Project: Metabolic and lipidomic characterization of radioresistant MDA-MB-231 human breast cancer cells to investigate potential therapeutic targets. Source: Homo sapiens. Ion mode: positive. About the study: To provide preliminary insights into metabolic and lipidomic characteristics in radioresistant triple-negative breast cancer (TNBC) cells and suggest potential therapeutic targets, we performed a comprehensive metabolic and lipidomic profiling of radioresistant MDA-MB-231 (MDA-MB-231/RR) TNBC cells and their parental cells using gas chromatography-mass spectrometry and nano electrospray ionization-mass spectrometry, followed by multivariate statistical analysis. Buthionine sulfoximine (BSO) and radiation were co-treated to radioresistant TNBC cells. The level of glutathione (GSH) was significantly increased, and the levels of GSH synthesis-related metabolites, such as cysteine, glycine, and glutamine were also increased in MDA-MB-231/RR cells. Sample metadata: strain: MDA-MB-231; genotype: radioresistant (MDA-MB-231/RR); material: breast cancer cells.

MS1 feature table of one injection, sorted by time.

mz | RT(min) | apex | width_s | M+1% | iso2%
792.7 | 0.23 | 1.9e4 | 1 | - | -
836.4 | 0.23 | 1.8e4 | 11 | - | -
730.5 | 0.23 | 1.7e4 | 4 | - | -
623.2 | 0.23 | 1.7e4 | 4 | - | -
626.2 | 0.23 | 1.7e4 | 1 | - | -
629.1 | 0.23 | 1.6e4 | 3 | - | -
768.9 | 0.23 | 1.8e4 | 1 | - | -
1037.8 | 0.23 | 1.7e4 | 4 | - | -
815.1 | 0.24 | 2.7e4 | 12 | - | -
895.0 | 0.24 | 2.6e4 | 6 | - | -
986.4 | 0.24 | 2.3e4 | 5 | 51 | -
795.5 | 0.24 | 2.3e4 | 6 | - | -
595.9 | 0.24 | 2.1e4 | 9 | - | -
1045.2 | 0.24 | 1.8e4 | 3 | - | -
504.5 | 0.24 | 1.7e4 | 2 | - | -
706.2 | 0.24 | 1.6e4 | 2 | - | -
485.0 | 0.24 | 1.6e4 | 2 | - | -
1168.1 | 0.24 | 1.6e4 | 3 | 86 | -
611.9 | 0.24 | 2.6e4 | 1 | - | -
821.3 | 0.24 | 2.3e4 | 2 | - | -
685.2 | 0.24 | 2.1e4 | 2 | - | -
579.9 | 0.24 | 1.7e4 | 4 | - | -
1169.5 | 0.24 | 1.7e4 | 2 | - | -
600.8 | 0.24 | 1.6e4 | 8 | - | -
734.5 | 0.24 | 3.5e4 | 10 | - | -
508.6 | 0.24 | 2.7e4 | 4 | - | -
1039.5 | 0.24 | 2.4e4 | 1 | - | -
746.2 | 0.24 | 2.4e4 | 2 | 61 | -
757.8 | 0.24 | 2.2e4 | 4 | - | -
731.2 | 0.24 | 1.7e4 | 3 | - | -
784.5 | 0.24 | 3.3e4 | 5 | - | -
768.4 | 0.24 | 3.1e4 | 7 | - | -
825.4 | 0.24 | 2.4e4 | 2 | - | -
783.7 | 0.24 | 2.2e4 | 8 | - | -
797.2 | 0.24 | 2.2e4 | 5 | - | -
623.0 | 0.24 | 2.0e4 | 6 | - | -
683.7 | 0.24 | 1.6e4 | 2 | - | -
1168.4 | 0.24 | 2.3e4 | 2 | 61 | -
774.9 | 0.24 | 2.3e4 | 8 | - | -
576.0 | 0.24 | 2.1e4 | 6 | - | -
825.0 | 0.24 | 2.1e4 | 17 | - | -
821.7 | 0.24 | 2.0e4 | 5 | - | -
1056.6 | 0.24 | 1.8e4 | 3 | - | -
576.6 | 0.25 | 2.3e4 | 5 | - | -
1036.1 | 0.25 | 2.2e4 | 5 | - | -
1033.6 | 0.25 | 2.2e4 | 7 | - | -
597.1 | 0.25 | 1.7e4 | 2 | - | -
1169.8 | 0.25 | 1.7e4 | 1 | - | -
1072.3 | 0.25 | 1.7e4 | 6 | - | -
746.8 | 0.25 | 2.9e4 | 1 | - | -
808.6 | 0.25 | 2.8e4 | 6 | - | -
796.4 | 0.25 | 2.5e4 | 8 | - | -
671.3 | 0.25 | 2.2e4 | 6 | - | -
677.0 | 0.25 | 1.8e4 | 6 | - | -
1111.8 | 0.25 | 1.7e4 | 1 | - | -
1042.6 | 0.25 | 1.7e4 | 4 | - | -
627.0 | 0.25 | 3.0e4 | 14 | 49 | -
815.4 | 0.25 | 2.6e4 | 10 | - | -
772.8 | 0.25 | 2.3e4 | 3 | - | -
706.5 | 0.25 | 2.3e4 | 7 | - | -
625.3 | 0.25 | 2.2e4 | 3 | - | -
790.6 | 0.25 | 1.8e4 | 4 | 64 | -
564.7 | 0.25 | 1.8e4 | 4 | - | -
533.1 | 0.25 | 1.8e4 | 3 | - | -
615.4 | 0.25 | 1.8e4 | 3 | - | -
630.9 | 0.25 | 1.6e4 | 2 | - | -
1057.8 | 0.25 | 1.6e4 | 1 | - | -
805.3 | 0.25 | 2.7e4 | 2 | - | -
815.0 | 0.25 | 2.7e4 | 9 | - | -
831.7 | 0.25 | 2.1e4 | 2 | - | -
824.0 | 0.25 | 2.0e4 | 12 | - | -
628.9 | 0.25 | 1.8e4 | 2 | - | -
587.0 | 0.25 | 1.8e4 | 2 | - | -
590.5 | 0.25 | 1.6e4 | 1 | - | -
826.2 | 0.25 | 1.6e4 | 11 | - | -
816.9 | 0.26 | 3.3e4 | 21 | - | -
1035.7 | 0.26 | 3.0e4 | 3 | - | -
830.7 | 0.26 | 2.1e4 | 1 | - | -
531.7 | 0.26 | 1.8e4 | 1 | - | -
752.5 | 0.26 | 1.8e4 | 1 | - | -
595.1 | 0.26 | 3.3e4 | 4 | - | -
1015.1 | 0.26 | 1.9e4 | 3 | - | -
607.1 | 0.26 | 1.7e4 | 5 | - | -
818.1 | 0.26 | 3.0e4 | 5 | - | -
1035.5 | 0.26 | 2.1e4 | 1 | - | -
607.4 | 0.26 | 1.8e4 | 3 | - | -
537.2 | 0.26 | 1.7e4 | 3 | - | -
597.0 | 0.26 | 1.7e4 | 1 | - | -
578.8 | 0.26 | 3.2e4 | 5 | 43 | -
823.2 | 0.26 | 2.0e4 | 4 | - | -
735.6 | 0.26 | 2.0e4 | 7 | - | -
836.3 | 0.26 | 1.8e4 | 3 | - | -
894.3 | 0.26 | 1.8e4 | 5 | - | -
984.8 | 0.26 | 1.7e4 | 1 | - | -
616.4 | 0.26 | 1.7e4 | 1 | 65 | -
986.6 | 0.26 | 1.6e4 | 1 | - | -
508.7 | 0.27 | 3.1e4 | 4 | - | -
608.9 | 0.27 | 3.0e4 | 4 | - | -
774.5 | 0.27 | 2.7e4 | 9 | - | -
641.1 | 0.27 | 2.0e4 | 6 | - | -
1007.5 | 0.27 | 1.7e4 | 5 | - | -
480.6 | 0.27 | 1.7e4 | 3 | - | -
614.7 | 0.27 | 1.7e4 | 1 | - | -
785.5 | 0.27 | 3.2e4 | 9 | - | -
608.8 | 0.27 | 2.8e4 | 3 | - | -
832.6 | 0.27 | 2.4e4 | 6 | - | -
612.4 | 0.27 | 2.2e4 | 5 | - | -
831.4 | 0.27 | 2.0e4 | 1 | - | -
1033.1 | 0.27 | 2.0e4 | 2 | - | -
1040.8 | 0.27 | 1.9e4 | 2 | - | -
614.0 | 0.27 | 1.8e4 | 1 | - | -
810.3 | 0.27 | 1.7e4 | 2 | - | -
799.2 | 0.27 | 2.3e4 | 9 | - | -
776.4 | 0.27 | 2.1e4 | 3 | - | -
598.8 | 0.27 | 1.9e4 | 6 | - | -
616.0 | 0.27 | 1.8e4 | 4 | - | -
706.8 | 0.27 | 1.8e4 | 1 | - | -
809.8 | 0.27 | 1.7e4 | 7 | - | -
593.5 | 0.27 | 2.4e4 | 7 | - | -
768.7 | 0.27 | 2.0e4 | 2 | - | -
623.1 | 0.27 | 2.0e4 | 4 | - | -
1033.7 | 0.27 | 1.8e4 | 8 | - | -
848.6 | 0.27 | 1.6e4 | 1 | - | -
780.6 | 0.27 | 1.6e4 | 6 | - | -
594.5 | 0.27 | 3.4e4 | 2 | - | -
896.2 | 0.27 | 3.2e4 | 6 | - | -
832.5 | 0.27 | 2.9e4 | 10 | - | -
730.5 | 0.27 | 2.7e4 | 8 | - | -
783.4 | 0.27 | 2.3e4 | 6 | - | -
1008.7 | 0.27 | 2.2e4 | 4 | - | -
564.3 | 0.27 | 2.0e4 | 7 | - | -
591.2 | 0.27 | 1.9e4 | 1 | - | -
685.6 | 0.27 | 1.7e4 | 1 | - | -
607.6 | 0.27 | 1.7e4 | 3 | - | -
702.1 | 0.27 | 1.7e4 | 0 | - | -
842.0 | 0.27 | 1.6e4 | 6 | - | -
585.1 | 0.28 | 3.4e4 | 6 | 58 | -
985.4 | 0.28 | 2.9e4 | 4 | - | -
776.6 | 0.28 | 2.3e4 | 10 | - | -
624.9 | 0.28 | 2.3e4 | 3 | - | -
744.5 | 0.28 | 2.2e4 | 7 | - | -
579.9 | 0.28 | 2.1e4 | 3 | - | -
564.3 | 0.28 | 2.1e4 | 5 | - | -
1169.1 | 0.28 | 1.9e4 | 5 | - | -
766.4 | 0.28 | 1.7e4 | 4 | - | -
606.9 | 0.28 | 1.7e4 | 7 | - | -
704.7 | 0.28 | 2.2e4 | 4 | - | -
754.5 | 0.28 | 2.1e4 | 2 | - | -
1043.7 | 0.28 | 1.8e4 | 6 | 66 | -
767.4 | 0.28 | 1.8e4 | 2 | - | -
1008.3 | 0.28 | 1.7e4 | 5 | - | -
762.5 | 0.28 | 3.5e4 | 8 | 37 | -
585.2 | 0.28 | 3.4e4 | 6 | 57 | -
592.9 | 0.28 | 2.9e4 | 5 | - | -
595.8 | 0.28 | 2.4e4 | 3 | - | -
577.5 | 0.28 | 2.0e4 | 1 | - | -
1055.1 | 0.28 | 1.6e4 | 2 | - | -
747.8 | 0.28 | 2.6e4 | 3 | - | -
504.6 | 0.28 | 2.3e4 | 4 | - | -
987.5 | 0.28 | 1.7e4 | 1 | - | -
532.3 | 0.28 | 3.1e4 | 4 | - | -
734.8 | 0.28 | 2.5e4 | 1 | - | -
812.7 | 0.28 | 2.4e4 | 12 | 56 | -
806.4 | 0.28 | 2.4e4 | 9 | - | -
772.5 | 0.28 | 2.2e4 | 6 | - | -
522.3 | 0.28 | 2.0e4 | 6 | - | -
809.3 | 0.28 | 1.8e4 | 7 | - | -
1033.2 | 0.28 | 1.8e4 | 2 | - | -
1041.7 | 0.28 | 1.8e4 | 3 | - | -
719.5 | 0.28 | 1.6e4 | 4 | - | -
823.7 | 0.29 | 2.5e4 | 4 | - | -
508.7 | 0.29 | 2.2e4 | 1 | - | -
613.1 | 0.29 | 2.1e4 | 5 | - | -
834.1 | 0.29 | 2.1e4 | 5 | - | -
778.1 | 0.29 | 2.0e4 | 3 | - | -
1168.5 | 0.29 | 1.9e4 | 12 | - | -
746.1 | 0.29 | 1.8e4 | 1 | - | -
836.7 | 0.29 | 1.8e4 | 2 | - | -
725.5 | 0.29 | 1.8e4 | 1 | - | -
840.8 | 0.29 | 1.7e4 | 3 | - | -
622.5 | 0.29 | 1.6e4 | 1 | - | -
522.6 | 0.29 | 2.4e4 | 4 | - | -
590.9 | 0.29 | 2.2e4 | 12 | - | -
795.6 | 0.29 | 2.0e4 | 8 | - | -
1039.3 | 0.29 | 1.6e4 | 3 | - | -
774.7 | 0.29 | 3.2e4 | 1 | - | -
799.9 | 0.29 | 3.0e4 | 4 | - | -
1036.4 | 0.29 | 2.5e4 | 8 | - | -
776.1 | 0.29 | 2.5e4 | 9 | - | -
598.7 | 0.29 | 2.2e4 | 5 | - | -
718.4 | 0.29 | 2.2e4 | 6 | - | -
812.5 | 0.29 | 2.0e4 | 18 | - | -
793.5 | 0.29 | 2.0e4 | 1 | - | -
772.9 | 0.29 | 1.9e4 | 5 | - | -
1170.4 | 0.29 | 1.8e4 | 3 | - | -
614.5 | 0.29 | 1.7e4 | 1 | - | -
1034.3 | 0.29 | 2.2e4 | 12 | - | -
1062.9 | 0.29 | 1.8e4 | 1 | - | -
807.5 | 0.29 | 1.7e4 | 4 | - | -
628.5 | 0.29 | 1.6e4 | 3 | - | -
